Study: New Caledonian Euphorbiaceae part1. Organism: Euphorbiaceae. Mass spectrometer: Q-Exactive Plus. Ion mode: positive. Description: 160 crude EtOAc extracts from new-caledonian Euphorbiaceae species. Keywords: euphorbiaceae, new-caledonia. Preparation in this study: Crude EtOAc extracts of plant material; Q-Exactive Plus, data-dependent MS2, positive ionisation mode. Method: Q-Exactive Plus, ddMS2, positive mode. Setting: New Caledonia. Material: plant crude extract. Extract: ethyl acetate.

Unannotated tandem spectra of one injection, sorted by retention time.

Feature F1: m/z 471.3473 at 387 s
mass/charge	relative abundance
95.0858	0.516
107.0857	0.426
109.1016	0.604
119.0858	0.362
121.1014	0.478
133.1011	0.491
135.1169	0.523
147.1165	0.358
177.1635	0.353
187.1479	0.347
189.1635	0.341
201.1639	0.596
203.1434	0.410
203.1793	0.390
205.1585	0.528
209.0809	1.000
217.1592	0.366
219.1745	0.417

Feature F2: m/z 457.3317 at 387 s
mass/charge	relative abundance
81.0703	0.451
95.0859	0.982
107.0856	0.475
109.1014	0.668
119.0857	0.578
121.1013	0.857
123.1170	0.428
133.1012	0.616
135.1169	0.554
137.1325	0.576
145.1012	0.465
147.1166	0.464
177.1274	1.000
187.1479	0.506
189.1639	0.478
191.1431	0.749
201.1637	0.499
205.1586	0.999

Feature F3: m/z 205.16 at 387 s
mass/charge	relative abundance
93.0704	0.229
95.0859	0.417
105.0703	0.234
107.0858	0.640
113.9639	0.648
119.0856	0.583
121.1013	0.676
131.0855	0.237
131.9744	0.255
133.1011	0.355
145.1012	1.000
161.1326	0.413
163.1117	0.305
163.1483	0.370
175.1481	0.712
177.1637	0.323
187.1479	0.848
205.1586	0.949

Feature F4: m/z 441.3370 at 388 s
mass/charge	relative abundance
95.0859	0.238
107.0858	0.227
109.1015	0.228
119.0854	0.224
121.1014	0.209
133.1012	0.169
147.1165	0.167
173.1324	0.178
175.1481	0.227
177.1642	0.161
187.1481	0.268
189.1639	0.164
201.1639	0.190
203.1432	0.221
205.1587	1.000
217.1587	0.188
423.3260	0.234
441.3367	0.325

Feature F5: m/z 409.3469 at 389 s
mass/charge	relative abundance
81.0703	0.327
93.0703	0.229
95.0859	0.516
105.0701	0.220
107.0858	0.464
109.1015	0.263
119.0857	0.218
121.1015	0.429
135.1167	0.202
147.1169	0.283
149.1324	1.000
163.1481	0.733
175.1482	0.266
177.1639	0.428
187.1481	0.262
189.1638	0.435
203.1794	0.539
205.1586	0.324

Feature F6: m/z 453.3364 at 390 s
mass/charge	relative abundance
95.0859	0.931
107.0859	0.939
109.1016	0.695
119.0857	0.733
121.1013	0.749
123.1172	0.553
133.1013	0.769
135.1170	0.806
147.1169	0.656
149.1327	0.610
159.1170	0.532
161.1326	0.592
163.1483	0.642
175.1481	0.530
187.1483	0.645
189.1642	0.447
201.1640	1.000
203.1798	0.717

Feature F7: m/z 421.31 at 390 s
mass/charge	relative abundance
95.0860	0.110
107.0860	0.063
109.1016	0.145
119.0857	0.060
121.1015	0.149
133.1013	0.104
135.1170	0.044
145.0651	0.049
145.1013	0.043
147.1168	0.057
159.1170	0.079
173.1326	0.176
187.1484	0.157
199.1116	0.055
201.1276	1.000
202.1310	0.072
215.1433	0.133
341.2667	0.082

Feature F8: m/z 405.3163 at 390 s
mass/charge	relative abundance
95.0859	0.298
107.0857	0.304
109.1014	0.257
119.0857	0.396
121.1013	0.279
133.1013	0.317
145.1012	0.500
147.1168	0.249
159.1168	0.590
161.1322	0.310
173.1326	0.280
175.1481	0.429
187.1480	0.453
189.1637	0.274
201.1637	1.000
203.1430	0.751
215.1795	0.573
405.3146	0.321

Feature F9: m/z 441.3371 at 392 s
mass/charge	relative abundance
95.0860	0.431
107.0859	0.321
109.1015	0.332
119.0858	0.458
121.1016	0.459
133.1015	0.281
135.1169	0.277
145.1012	0.256
159.1170	0.347
175.1481	0.388
187.1483	0.294
189.1641	0.603
201.1275	0.293
201.1642	0.353
203.1434	0.646
205.1591	0.730
217.1589	1.000
441.3372	0.534

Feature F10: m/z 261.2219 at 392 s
mass/charge	relative abundance
67.0550	0.530
79.0549	0.529
81.0705	0.691
93.0704	1.000
95.0861	0.626
107.0860	0.804
109.1016	0.304
121.1015	0.856
133.1015	0.239
135.1171	0.741
145.1013	0.263
147.1170	0.264
149.1327	0.591
161.1327	0.276
163.1483	0.470
173.1328	0.246
243.2110	0.536
261.2216	0.670

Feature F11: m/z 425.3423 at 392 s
mass/charge	relative abundance
81.0705	0.316
95.0860	1.000
107.0859	0.570
109.1015	0.623
119.0858	0.405
121.1013	0.544
133.1014	0.384
135.1169	0.575
147.1171	0.380
149.1326	0.407
161.1325	0.336
175.1482	0.501
187.1482	0.420
189.1639	0.567
191.1796	0.359
203.1432	0.771
203.1793	0.375
425.3421	0.404

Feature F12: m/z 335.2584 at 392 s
mass/charge	relative abundance
57.0342	0.292
67.0549	0.763
69.0705	0.228
79.0548	0.284
81.0704	1.000
93.0704	0.434
95.0860	0.953
105.0702	0.166
107.0859	0.381
109.1015	0.471
119.0858	0.163
121.1014	0.411
135.1169	0.429
147.1169	0.176
149.1326	0.291
161.1326	0.165
261.2214	0.209
335.2584	0.216

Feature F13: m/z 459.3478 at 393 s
mass/charge	relative abundance
95.0861	0.119
97.1016	0.499
107.0859	0.115
109.1015	0.113
119.0858	0.141
121.1015	0.121
125.0963	0.106
133.1015	0.110
145.1013	0.188
159.1169	0.158
199.1483	0.116
201.1640	0.173
205.1588	0.124
215.1795	0.118
217.1590	1.000
243.1743	0.160
441.3371	0.318
459.3474	0.359

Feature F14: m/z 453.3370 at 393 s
mass/charge	relative abundance
95.0860	0.829
107.0859	0.802
109.1016	0.600
119.0858	0.683
121.1016	0.725
133.1016	0.631
135.0805	0.756
135.1170	0.574
149.1327	0.597
161.1327	0.605
163.1482	0.545
175.1483	0.782
187.1483	0.929
189.1639	0.979
201.1641	0.777
203.1797	1.000
221.1538	0.587
407.3316	0.599

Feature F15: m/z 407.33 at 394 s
mass/charge	relative abundance
81.0705	0.104
95.0859	0.154
107.0859	0.128
109.1015	0.124
119.0857	0.102
121.1014	0.134
133.1013	0.106
135.1168	0.102
145.1012	0.207
149.1325	0.127
159.1169	0.135
173.1325	0.125
175.1481	0.107
187.1483	1.000
188.1519	0.128
201.1640	0.295
213.1640	0.126
407.3315	0.128

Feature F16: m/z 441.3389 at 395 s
mass/charge	relative abundance
64.0605	0.177
95.0865	0.288
107.0863	0.222
109.1020	0.218
119.0862	0.206
121.1018	0.190
133.1020	0.189
135.1176	0.145
147.1176	0.147
159.1178	0.209
173.1334	0.149
187.1489	0.268
201.1653	0.170
203.1443	0.237
205.1597	1.000
217.1599	0.461
423.3275	0.186
441.3379	0.395

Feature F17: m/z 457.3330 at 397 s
mass/charge	relative abundance
63.9179	0.561
95.0862	1.000
107.0861	0.657
109.1017	0.759
119.0861	0.572
121.1017	0.832
123.0809	0.723
133.1015	0.581
135.1173	0.574
147.1172	0.438
159.1171	0.488
177.1279	0.437
177.1639	0.442
205.1591	0.481
219.1386	0.640
233.1541	0.754
413.3059	0.572
439.3209	0.474

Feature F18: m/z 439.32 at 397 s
mass/charge	relative abundance
95.0861	0.534
97.1017	0.533
107.0860	0.404
109.1017	0.385
119.0859	0.398
121.1015	0.555
133.1013	0.358
135.1170	0.371
145.1014	0.473
159.1171	0.439
161.1328	0.374
177.1277	0.449
179.1433	0.403
201.1643	0.541
219.1386	0.325
221.1541	0.579
233.1539	0.842
439.3210	1.000

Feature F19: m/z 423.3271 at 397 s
mass/charge	relative abundance
81.0706	0.477
95.0861	1.000
107.0860	0.671
109.1017	0.940
119.0859	0.427
121.1016	0.774
123.1172	0.366
133.1015	0.511
135.1171	0.523
147.1171	0.626
149.1327	0.540
161.1328	0.509
175.1486	0.420
187.1486	0.498
189.1642	0.417
201.1640	0.409
203.1435	0.441
423.3247	0.369

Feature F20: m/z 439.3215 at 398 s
mass/charge	relative abundance
81.0704	0.497
95.0859	1.000
97.1016	0.736
107.0859	0.646
109.1015	0.613
119.0857	0.592
121.1013	0.805
133.1012	0.521
135.1167	0.533
145.1012	0.617
159.1166	0.574
161.1322	0.633
177.1276	0.540
201.1637	0.540
203.1432	0.549
205.1584	0.468
233.1534	0.910
439.3207	0.685

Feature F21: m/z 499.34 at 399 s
mass/charge	relative abundance
95.0859	0.524
97.1016	0.439
107.0857	0.330
109.1014	0.244
119.0857	0.354
121.1014	0.278
133.1012	0.252
145.1010	0.310
159.1168	0.393
161.1324	0.306
177.1274	0.573
179.1429	0.378
201.1638	0.320
203.1433	0.273
219.1379	0.255
221.1536	0.506
233.1535	1.000
499.3396	0.310

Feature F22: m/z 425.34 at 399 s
mass/charge	relative abundance
81.0704	0.344
89.0601	0.486
95.0859	0.747
107.0858	0.463
109.1015	0.518
119.0856	0.384
121.1013	0.545
133.1012	0.448
135.1167	0.435
147.1166	0.300
149.1326	0.310
159.1167	0.315
161.1324	0.346
173.1326	0.296
175.1481	0.443
187.1481	0.390
189.1636	0.320
203.1430	1.000

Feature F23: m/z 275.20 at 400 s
mass/charge	relative abundance
67.0548	0.292
69.0704	0.222
81.0704	0.457
91.0546	0.504
93.0702	0.302
95.0859	0.270
105.0702	0.593
107.0858	0.287
119.0857	0.629
121.1014	0.242
131.0856	0.244
133.1013	0.760
145.1011	0.312
147.1168	0.693
149.0959	0.190
159.1169	0.245
161.1324	0.261
275.2004	1.000

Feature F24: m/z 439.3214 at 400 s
mass/charge	relative abundance
63.9421	0.457
95.0860	0.662
97.1016	0.634
107.0859	0.402
109.1015	0.428
119.0857	0.434
121.1014	0.487
133.1013	0.368
135.1170	0.388
145.1011	0.440
159.1169	0.451
161.1324	0.441
177.1273	0.455
201.1638	0.482
203.1431	0.393
219.1381	0.406
233.1538	0.852
439.3208	1.000

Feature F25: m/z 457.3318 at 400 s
mass/charge	relative abundance
95.0860	1.000
97.1015	0.255
107.0858	0.302
109.1015	0.488
119.0857	0.252
121.1014	0.354
123.0805	0.334
135.1169	0.264
145.1011	0.240
159.1171	0.210
173.1330	0.236
187.1484	0.248
203.1431	0.367
219.1386	0.380
233.1535	0.347
343.2265	0.423
439.3206	0.881
457.3317	0.945

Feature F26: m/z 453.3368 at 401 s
mass/charge	relative abundance
81.0703	0.585
95.0859	1.000
107.0858	0.917
109.1014	0.751
119.0856	0.730
121.1013	0.857
133.1013	0.753
135.1168	0.852
147.1167	0.770
149.1324	0.587
159.1167	0.582
161.1324	0.699
163.1479	0.913
175.1482	0.603
187.1483	0.650
189.1638	0.646
201.1638	0.952
203.1793	0.662

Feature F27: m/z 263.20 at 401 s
mass/charge	relative abundance
67.0548	0.202
69.0704	0.130
79.0547	0.319
81.0704	0.234
91.0546	0.286
93.0703	0.677
95.0858	0.213
107.0858	0.339
117.0700	0.141
119.0856	0.418
121.1013	1.000
131.0855	0.137
133.1011	0.365
135.1168	0.209
175.1480	0.206
189.1635	0.146
199.1481	0.172
217.1582	0.130

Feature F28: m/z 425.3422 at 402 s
mass/charge	relative abundance
81.0705	0.260
93.0706	0.225
95.0861	0.544
107.0861	0.348
109.1016	0.479
119.0859	0.327
121.1016	0.459
133.1015	0.320
135.1170	0.301
145.1016	0.231
147.1172	0.297
159.1172	0.220
161.1330	0.292
175.1488	0.220
187.1484	0.374
189.1646	0.234
203.1434	1.000
205.1589	0.266

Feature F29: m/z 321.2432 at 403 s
mass/charge	relative abundance
57.0343	0.391
63.9838	0.787
67.0551	0.730
81.0707	1.000
93.0705	0.784
95.0863	0.823
105.0705	0.683
107.0862	0.730
109.1020	0.479
119.0860	0.731
121.1019	0.540
133.1016	0.670
145.1022	0.472
147.1172	0.597
149.0965	0.375
159.1175	0.391
219.1749	0.730
275.2012	0.828

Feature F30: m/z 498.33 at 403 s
mass/charge	relative abundance
95.0861	0.752
107.0862	0.932
109.1018	0.941
119.0862	0.946
121.1016	0.972
133.1015	0.959
135.1174	0.502
145.1015	0.489
147.1173	0.573
157.1014	0.534
159.1173	0.567
171.1173	1.000
173.1329	0.838
183.1175	0.523
185.1332	0.678
187.1491	0.592
451.3233	0.622
498.3268	0.749

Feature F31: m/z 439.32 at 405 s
mass/charge	relative abundance
81.0707	0.438
95.0863	0.924
107.0862	0.573
109.1018	0.623
119.0861	0.522
121.1017	0.566
133.1017	0.423
135.1174	0.396
145.1017	0.397
147.1174	0.421
159.1173	0.400
161.1329	0.461
187.1491	0.458
201.1642	0.392
203.1438	1.000
217.1596	0.448
219.1391	0.366
439.3192	0.546

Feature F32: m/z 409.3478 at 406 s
mass/charge	relative abundance
81.0706	0.417
95.0861	0.987
107.0860	0.677
109.1016	0.794
119.0859	0.447
121.1016	0.798
123.1172	0.410
133.1015	0.500
135.1171	0.526
147.1171	0.370
149.1327	0.439
163.1483	0.464
175.1485	0.499
177.1640	0.749
187.1486	0.537
189.1640	0.585
203.1798	1.000
409.3489	0.387

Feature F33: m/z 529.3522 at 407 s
mass/charge	relative abundance
81.0703	0.050
95.0859	0.063
106.0393	0.053
159.0779	0.164
177.0887	0.056
209.0806	0.053
217.1194	0.230
229.1201	1.000
230.1238	0.050
231.1344	0.053
257.1525	0.048
297.1828	0.432
311.1979	0.210
329.2098	0.316
379.2238	0.156
395.2547	0.143
397.2339	0.153
447.2864	0.061

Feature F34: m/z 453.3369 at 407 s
mass/charge	relative abundance
81.0704	0.613
95.0859	1.000
107.0859	0.881
109.1016	0.755
119.0857	0.685
121.1014	0.800
123.1171	0.454
133.1013	0.813
135.1169	0.803
147.1169	0.688
161.1326	0.556
175.1481	0.500
187.1482	0.580
189.1639	0.615
201.1637	0.749
203.1796	0.983
205.1588	0.621
233.1534	0.574

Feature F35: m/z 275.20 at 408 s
mass/charge	relative abundance
67.0549	0.330
79.0548	0.276
81.0704	0.365
91.0547	0.511
93.0704	0.353
95.0859	0.307
105.0703	0.939
107.0859	0.390
119.0859	0.856
121.1016	0.251
131.0857	0.293
133.1013	1.000
145.1012	0.363
147.1169	0.850
149.0963	0.406
159.1169	0.315
229.1951	0.487
275.2007	0.978

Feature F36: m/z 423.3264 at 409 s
mass/charge	relative abundance
81.0706	0.143
95.0861	0.581
107.0860	0.162
109.1017	0.335
119.0859	0.130
121.1016	0.173
123.1173	0.114
133.1015	0.176
135.1172	0.230
147.1171	0.128
159.1173	0.121
161.1328	0.134
187.1486	0.125
189.1638	0.118
203.1435	1.000
217.1592	0.327
269.1899	0.135
423.3262	0.571

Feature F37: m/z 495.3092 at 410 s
mass/charge	relative abundance
81.0705	0.021
89.0601	0.061
95.0857	0.022
109.1017	0.024
325.1761	0.026
326.1830	0.027
343.1874	0.120
395.2197	0.389
396.2209	0.071
463.2814	1.000
464.2856	0.157
495.3022	0.116

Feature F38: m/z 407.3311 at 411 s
mass/charge	relative abundance
81.0704	0.112
95.0858	0.187
107.0858	0.161
109.1014	0.116
119.0856	0.124
121.1013	0.159
133.1011	0.148
145.1011	0.218
149.1324	0.129
159.1167	0.168
163.1480	0.129
165.1273	0.184
173.1324	0.166
187.1480	1.000
189.1637	0.168
201.1636	0.292
213.1637	0.184
215.1792	0.139

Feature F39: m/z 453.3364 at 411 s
mass/charge	relative abundance
63.9856	0.348
95.0860	0.442
107.0858	0.453
109.1014	0.355
119.0857	0.480
121.1013	0.432
133.1011	0.456
149.1326	0.405
159.1169	0.355
165.1275	1.000
173.1324	0.482
175.1479	0.488
187.1482	0.664
189.1632	0.420
201.1636	0.404
213.1637	0.584
215.1793	0.516
407.3307	0.508

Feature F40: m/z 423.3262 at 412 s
mass/charge	relative abundance
81.0704	0.247
95.0859	0.723
107.0858	0.344
109.1014	0.527
119.0856	0.253
121.1014	0.372
133.1012	0.282
135.1167	0.327
145.1011	0.225
147.1168	0.283
159.1170	0.217
175.1481	0.247
187.1480	0.340
201.1636	0.220
203.1430	1.000
205.1589	0.215
217.1587	0.368
423.3253	0.519

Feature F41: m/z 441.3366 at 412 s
mass/charge	relative abundance
81.0703	0.526
95.0859	0.941
107.0858	0.587
109.1014	0.735
119.0856	0.442
121.1013	0.697
123.1170	0.372
133.1012	0.480
135.1167	0.494
147.1166	0.412
149.1325	0.401
159.1168	0.514
161.1324	0.435
175.1481	0.381
189.1639	0.397
203.1431	1.000
205.1587	0.713
423.3246	0.480

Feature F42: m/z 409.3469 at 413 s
mass/charge	relative abundance
81.0704	0.360
95.0859	0.844
107.0858	0.578
109.1014	0.550
119.0858	0.280
121.1014	0.640
133.1014	0.380
135.1169	0.281
147.1167	0.319
149.1325	0.699
161.1326	0.271
163.1482	0.462
175.1484	0.550
177.1638	1.000
187.1481	0.430
189.1639	0.354
203.1795	0.953
205.1587	0.673

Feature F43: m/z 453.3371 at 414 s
mass/charge	relative abundance
81.0704	0.706
95.0860	0.891
107.0860	0.849
109.1015	0.643
119.0858	0.730
121.1014	0.918
133.1013	0.660
135.1169	0.612
147.1169	0.576
159.1169	0.536
161.1326	0.585
165.1275	0.680
173.1329	0.572
175.1484	0.716
187.1484	1.000
189.1640	0.774
201.1640	0.650
215.1796	0.528

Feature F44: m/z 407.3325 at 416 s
mass/charge	relative abundance
81.0706	0.210
95.0863	0.323
107.0862	0.229
119.0862	0.247
121.1017	0.247
133.1017	0.242
145.1017	0.262
149.1330	0.295
159.1174	0.206
163.1487	0.269
165.1279	0.435
173.1331	0.352
175.1487	0.325
177.1645	0.217
187.1487	1.000
189.1644	0.256
213.1644	0.422
215.1800	0.297

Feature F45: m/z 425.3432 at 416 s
mass/charge	relative abundance
63.9924	0.411
81.0705	0.409
95.0859	0.970
107.0859	0.556
109.1015	0.643
119.0859	0.442
121.1013	0.687
123.1170	0.333
133.1014	0.402
135.1169	0.495
147.1169	0.493
149.1330	0.343
161.1326	0.423
163.1481	0.399
175.1482	0.546
189.1638	1.000
203.1432	0.756
379.3359	0.469

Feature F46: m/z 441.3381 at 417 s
mass/charge	relative abundance
69.0707	0.353
81.0707	0.370
95.0862	0.753
107.0862	0.576
109.1018	0.571
119.0860	0.445
121.1018	0.592
133.1016	0.436
135.1172	0.355
147.1173	0.298
159.1174	0.407
175.1487	0.384
189.1641	0.312
201.1641	0.350
203.1435	1.000
205.1592	0.828
217.1595	0.448
423.3272	0.508

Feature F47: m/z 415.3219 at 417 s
mass/charge	relative abundance
81.0706	0.307
93.0706	0.185
95.0862	0.472
107.0860	0.348
109.1018	0.452
119.0859	0.274
121.1015	0.382
133.1015	0.521
135.1171	1.000
145.1014	0.237
147.1171	0.371
149.1328	0.273
159.1171	0.337
161.1327	0.210
177.1279	0.618
189.1640	0.203
195.1387	0.546
201.1640	0.243

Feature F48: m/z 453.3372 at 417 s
mass/charge	relative abundance
81.0705	0.500
95.0861	0.533
107.0859	0.814
119.0857	0.637
121.1013	0.597
133.1012	0.510
135.1168	0.424
161.1325	0.525
165.1277	0.928
173.1327	0.546
175.1481	0.542
187.1482	1.000
189.1640	0.583
201.1640	0.509
213.1635	0.588
215.1797	0.572
229.1952	0.504
407.3308	0.480

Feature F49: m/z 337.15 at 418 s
mass/charge	relative abundance
132.9960	0.164
142.9801	0.172
156.9959	0.209
159.0113	0.551
167.0163	0.138
168.9955	0.170
169.0323	0.142
171.0115	0.293
172.9906	0.267
176.9854	0.712
185.0259	0.147
187.0064	0.311
189.0058	0.216
191.0011	1.000
201.0222	0.136
205.0166	0.332
225.0220	0.139
227.0374	0.347

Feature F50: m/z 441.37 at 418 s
mass/charge	relative abundance
69.0705	0.285
81.0704	0.616
95.0859	1.000
107.0858	0.447
109.1015	0.630
119.0858	0.363
121.1014	0.559
123.1170	0.371
133.1012	0.350
135.1169	0.423
137.1325	0.947
147.1166	0.302
149.1327	0.343
159.1170	0.241
161.1325	0.238
177.1641	0.245
203.1429	0.408
205.1587	0.340

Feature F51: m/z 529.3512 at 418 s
mass/charge	relative abundance
63.9850	0.385
63.9888	0.368
80.0239	0.070
160.0854	0.067
161.0576	0.425
177.0889	0.092
229.1199	0.467
243.1355	0.073
245.1509	0.079
257.1512	0.084
261.1465	0.090
271.1675	0.082
297.1821	1.000
298.1872	0.076
365.2446	0.282
379.2623	0.071
397.2332	0.185
397.2764	0.088

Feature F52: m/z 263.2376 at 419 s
mass/charge	relative abundance
67.0550	0.663
69.0706	0.217
79.0549	0.143
81.0706	1.000
83.0862	0.195
93.0704	0.224
95.0861	0.908
107.0861	0.175
109.1017	0.544
119.0860	0.145
121.1015	0.193
123.1172	0.243
133.1015	0.194
135.1171	0.123
147.1172	0.131
161.1329	0.126
245.2270	0.180
263.2372	0.188

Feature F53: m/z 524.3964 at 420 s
mass/charge	relative abundance
55.0551	0.309
67.0549	0.475
69.0706	0.574
79.0549	0.397
81.0706	1.000
91.0548	0.380
93.0705	0.985
95.0862	0.670
105.0704	0.591
107.0861	0.925
109.1017	0.576
119.0861	0.556
121.1016	0.361
131.0858	0.192
133.1013	0.344
135.1171	0.237
147.1171	0.236
159.1169	0.192

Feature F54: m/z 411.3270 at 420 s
mass/charge	relative abundance
69.0706	0.163
81.0705	0.180
83.0862	0.609
95.0861	0.455
107.0860	0.394
109.1016	0.257
119.0859	0.365
121.1016	0.486
133.1014	0.241
135.1171	0.255
147.1171	0.184
149.1327	0.185
161.1327	0.151
163.1484	0.267
175.1485	0.404
177.1640	0.372
189.1641	1.000
203.1798	0.180

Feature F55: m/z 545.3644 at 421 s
mass/charge	relative abundance
63.9463	0.104
105.0339	0.086
133.1014	0.026
189.1284	0.027
189.1638	0.063
203.1433	1.000
204.1458	0.048
217.1589	0.432
218.1619	0.028

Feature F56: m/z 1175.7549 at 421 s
mass/charge	relative abundance
145.0262	0.089
555.3821	0.387
556.3852	0.059
599.3719	1.000
600.3754	0.142

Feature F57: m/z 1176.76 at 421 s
mass/charge	relative abundance
145.0264	0.133
433.3461	0.022
555.3827	0.415
556.3863	0.204
599.3727	1.000
600.3761	0.544
601.3792	0.045

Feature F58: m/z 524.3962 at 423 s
mass/charge	relative abundance
55.0550	0.332
67.0548	0.596
69.0705	0.760
79.0549	0.538
81.0704	1.000
91.0547	0.394
93.0704	0.818
95.0860	0.715
105.0702	0.416
107.0859	0.646
109.1015	0.505
119.0858	0.440
121.1016	0.337
131.0852	0.295
133.1011	0.296
135.1168	0.253
145.1013	0.223
159.1167	0.235

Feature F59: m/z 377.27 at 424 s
mass/charge	relative abundance
67.0549	0.734
69.0705	0.263
79.0549	0.644
81.0705	0.975
89.0602	0.238
91.0547	0.257
93.0704	1.000
95.0860	0.829
105.0703	0.312
107.0859	0.646
109.1015	0.371
119.0859	0.261
121.1014	0.649
131.0858	0.274
133.1014	0.297
135.1170	0.559
149.1326	0.368
261.2215	0.309

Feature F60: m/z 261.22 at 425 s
mass/charge	relative abundance
67.0549	0.528
69.0706	0.197
79.0548	0.560
81.0705	0.712
91.0547	0.209
93.0704	1.000
95.0860	0.579
105.0704	0.220
107.0860	0.693
109.1016	0.286
119.0858	0.245
121.1014	0.834
133.1012	0.211
135.1171	0.569
149.1326	0.318
176.0007	0.189
194.0111	0.338
261.2216	0.357

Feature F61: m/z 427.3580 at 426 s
mass/charge	relative abundance
81.0704	0.313
95.0860	0.566
107.0860	0.306
109.1015	0.458
121.1015	0.495
123.1171	0.403
135.1170	0.667
149.1326	0.358
163.1481	0.370
175.1483	0.583
177.1639	0.303
187.1481	0.264
191.1432	0.733
191.1796	0.264
201.1642	0.256
203.1433	0.879
409.3481	0.289
427.3582	1.000

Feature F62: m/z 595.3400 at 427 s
mass/charge	relative abundance
177.1275	0.111
299.1302	0.103
434.2101	0.114
436.2276	0.634
438.2424	0.165
449.2356	0.854
450.2401	0.142
451.2512	0.988
452.2560	0.201
453.2669	1.000
454.2719	0.121
465.2682	0.104
467.2398	0.231
469.2614	0.156
470.2711	0.425
471.2775	0.270
484.2488	0.775
493.2855	0.638

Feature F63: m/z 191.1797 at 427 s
mass/charge	relative abundance
55.0549	0.064
64.0234	0.053
69.0705	0.213
79.0547	0.044
81.0704	0.092
83.0861	0.136
93.0703	0.192
95.0860	0.643
97.1016	0.096
107.0859	0.350
109.1015	0.311
121.1014	0.720
122.1049	0.038
123.1169	0.063
135.1169	0.598
136.1203	0.037
149.1326	0.163
191.1795	1.000

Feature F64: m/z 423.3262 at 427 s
mass/charge	relative abundance
81.0704	0.665
95.0860	1.000
107.0859	0.795
109.1015	0.924
119.0858	0.735
121.1013	0.862
133.1013	0.627
135.1169	0.764
145.1012	0.553
147.1168	0.606
159.1169	0.685
161.1325	0.703
173.1328	0.536
187.1485	0.745
201.1637	0.755
203.1431	0.806
215.1793	0.642
423.3234	0.743

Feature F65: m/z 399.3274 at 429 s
mass/charge	relative abundance
81.0706	0.389
95.0861	1.000
107.0859	0.495
109.1016	0.852
121.1014	0.724
123.1172	0.275
127.1121	0.241
133.1014	0.329
135.1171	0.454
137.1328	0.361
147.1170	0.313
149.1325	0.326
159.1170	0.295
161.1327	0.264
177.1640	0.890
203.1435	0.420
203.1800	0.335
381.3158	0.242

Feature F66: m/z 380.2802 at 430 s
mass/charge	relative abundance
81.0704	0.437
93.0704	0.325
95.0860	1.000
105.0702	0.209
107.0858	0.551
109.1016	0.546
119.0859	0.309
121.1014	0.552
133.1013	0.395
135.1170	0.491
147.1169	0.457
149.1325	0.282
159.1170	0.313
161.1324	0.387
177.1639	0.273
189.1636	0.226
203.1433	0.224
203.1797	0.463

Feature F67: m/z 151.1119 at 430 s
mass/charge	relative abundance
53.0393	0.231
67.0549	0.230
68.9433	0.059
69.0705	0.646
79.0548	0.134
81.0340	1.000
81.0704	0.257
83.0496	0.179
91.0547	0.076
93.0703	0.149
95.0496	0.503
95.0858	0.058
105.0702	0.100
107.0858	0.067
109.0651	0.122
133.1012	0.177
135.1043	0.073
151.1116	0.299

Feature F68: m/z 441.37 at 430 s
mass/charge	relative abundance
69.0705	0.242
81.0704	0.560
95.0859	1.000
107.0858	0.500
109.1014	0.820
119.0857	0.438
121.1013	0.519
123.1168	0.372
133.1011	0.537
135.1168	0.672
137.1325	0.467
147.1166	0.540
149.1326	0.307
161.1325	0.441
189.1635	0.363
201.1636	0.336
203.1794	0.688
204.1831	0.267

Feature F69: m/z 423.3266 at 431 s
mass/charge	relative abundance
95.0861	0.356
107.0860	0.258
109.1016	0.358
119.0859	0.252
121.1015	0.290
133.1013	0.308
135.1170	0.257
147.1171	0.258
159.1171	0.276
161.1327	0.246
173.1328	0.182
187.1483	0.241
201.1640	0.258
203.1434	1.000
203.1796	0.296
205.1590	0.578
217.1589	0.331
423.3227	0.321

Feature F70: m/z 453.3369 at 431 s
mass/charge	relative abundance
81.0704	0.573
93.0704	0.399
95.0860	1.000
107.0860	0.768
109.1015	0.718
119.0859	0.564
121.1014	0.827
123.1170	0.437
133.1015	0.596
135.1172	0.438
145.1015	0.382
147.1166	0.518
159.1169	0.424
161.1328	0.513
175.1480	0.410
187.1480	0.580
201.1635	0.432
203.1798	0.416

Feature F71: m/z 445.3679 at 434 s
mass/charge	relative abundance
69.0705	0.311
81.0704	0.703
83.0860	0.250
93.0706	0.247
95.0859	1.000
107.0859	0.566
109.1015	0.651
119.0857	0.318
121.1015	0.658
123.1169	0.624
133.1010	0.551
135.1168	0.519
147.1168	0.317
149.1327	0.443
161.1324	0.308
163.1479	0.444
175.1483	0.261
189.1639	0.313

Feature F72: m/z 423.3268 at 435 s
mass/charge	relative abundance
95.0860	0.291
107.0858	0.233
109.1015	0.289
119.0857	0.220
121.1014	0.244
133.1012	0.238
135.0805	0.290
135.1169	0.186
147.1168	0.172
159.1168	0.185
175.1481	0.227
187.1484	0.216
189.1640	0.176
201.1639	0.247
203.1433	0.472
205.1588	1.000
217.1590	0.173
423.3232	0.250

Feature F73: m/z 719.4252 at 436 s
mass/charge	relative abundance
64.0129	0.043
94.0268	0.013
163.0479	0.011
301.1786	0.010
344.2209	0.006
370.1994	0.071
441.2361	0.186
442.2417	0.015
719.4245	1.000

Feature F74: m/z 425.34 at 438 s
mass/charge	relative abundance
81.0705	0.273
95.0861	0.464
107.0860	0.360
109.1016	0.463
119.0859	0.284
121.1015	0.384
133.1015	0.193
135.1171	1.000
147.1170	0.226
161.1327	0.224
175.1483	0.208
187.1484	0.202
205.1592	0.212
243.2110	0.692
259.2062	0.187
271.2060	0.828
287.2010	0.873
425.3418	0.784
